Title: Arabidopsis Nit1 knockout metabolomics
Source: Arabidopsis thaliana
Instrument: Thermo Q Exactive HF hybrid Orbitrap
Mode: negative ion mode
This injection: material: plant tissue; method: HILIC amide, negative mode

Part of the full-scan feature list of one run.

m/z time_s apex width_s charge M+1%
330.842 593 3.6e5 4 - -
61.987 594 3.1e6 1 - -
314.877 594 4.6e5 6 - -
535.038 594 4.3e5 2 - -
98.136 595 3.0e5 3 - -
128.034 595 2.3e6 12 - -
232.883 595 4.3e5 6 - -
97.222 595 3.7e5 4 - -
194.910 595 3.0e5 7 - -
194.180 595 2.9e5 4 - -
336.859 595 2.8e5 5 - -
218.905 596 3.3e5 6 - -
346.815 596 3.2e5 6 - -
96.975 597 4.7e5 3 - -
259.013 598 1.0e6 2 - -
115.003 598 7.1e5 3 - -
147.029 598 6.6e5 3 - -
149.045 598 5.9e5 3 - -
96.941 598 5.5e5 2 - -
282.953 598 4.8e5 2 - -
231.932 598 4.3e5 3 - -
318.998 598 3.3e6 2 1 8
191.019 598 3.2e6 2 1 6
221.030 598 1.2e6 3 1 10
306.998 598 1.0e6 2 - -
195.050 598 9.9e5 3 1 7
261.073 598 7.3e5 2 - -
209.030 598 7.1e5 3 1 5
263.008 598 3.1e5 4 - -
135.029 598 2.8e5 3 - -
129.018 598 2.7e5 4 - -
359.041 599 1.4e6 2 - -
259.023 599 9.7e5 3 1 9
356.991 599 5.2e5 2 - -
517.142 599 5.2e5 4 1 20
275.041 599 4.3e5 2 - -
114.988 600 4.2e6 2 1 2
418.044 600 1.7e6 3 1 17
164.934 600 9.8e5 4 1 11
101.023 600 8.3e5 2 - -
324.105 600 7.0e5 3 1 21
284.125 600 5.8e5 3 1 13
115.988 600 5.5e5 3 1 10
210.940 600 3.6e5 4 - -
401.053 600 3.2e5 5 1 19
130.983 601 2.4e6 3 1 2
386.940 601 4.9e5 3 - -
131.983 601 3.5e5 3 - -
165.939 601 2.8e5 5 - -
278.916 601 2.7e5 5 - -
306.940 602 2.8e6 5 1 27
96.968 602 1.2e6 13 - -
425.081 603 5.1e5 2 1 17
146.965 604 4.2e6 4 - -
214.880 604 6.4e5 3 - -
241.899 604 5.7e5 2 - -
182.930 604 5.3e5 4 - -
224.909 604 3.6e5 4 - -
191.019 606 3.5e6 4 1 7
195.051 606 2.9e6 4 1 7
221.030 606 1.6e6 3 1 8
261.073 606 1.6e6 3 1 9
209.030 606 1.4e6 3 1 7
275.041 606 1.4e6 4 1 11
147.029 606 7.1e5 5 1 5
101.023 606 6.8e5 4 - -
132.029 606 6.1e5 2 1 6
115.003 606 5.6e5 3 1 5
179.055 606 5.3e5 13 - -
319.031 606 5.0e5 12 - -
129.018 606 4.4e5 4 1 6
633.115 606 4.3e5 3 1 47
301.020 606 3.8e5 8 - -
149.045 606 3.8e5 13 1 7
293.052 606 3.6e5 3 - -
203.019 606 3.3e5 3 - -
209.066 606 3.0e5 4 - -
135.029 606 2.8e5 4 - -
132.029 607 5.1e5 7 1 7
101.023 608 9.0e5 5 - -
175.024 608 3.7e5 13 1 9
210.950 609 5.6e5 13 1 12
254.016 609 5.3e5 21 - -
96.968 612 1.2e6 4 - -
115.003 612 3.4e5 9 - -
132.029 615 3.6e5 7 - -
101.023 616 9.6e5 3 - -
96.968 617 1.1e6 5 - -
243.899 617 4.2e5 10 - -
112.985 618 4.5e5 3 1 2
101.023 618 8.6e5 2 - -
211.946 618 5.9e5 14 - -
209.949 619 4.0e6 14 - -
96.968 619 9.1e5 4 - -
192.958 620 1.1e6 9 1 15
146.961 620 3.5e5 3 - -
96.959 621 6.5e5 6 - -
101.023 621 8.6e5 1 - -
175.959 621 4.7e5 17 - -
208.936 622 1.7e6 13 - -
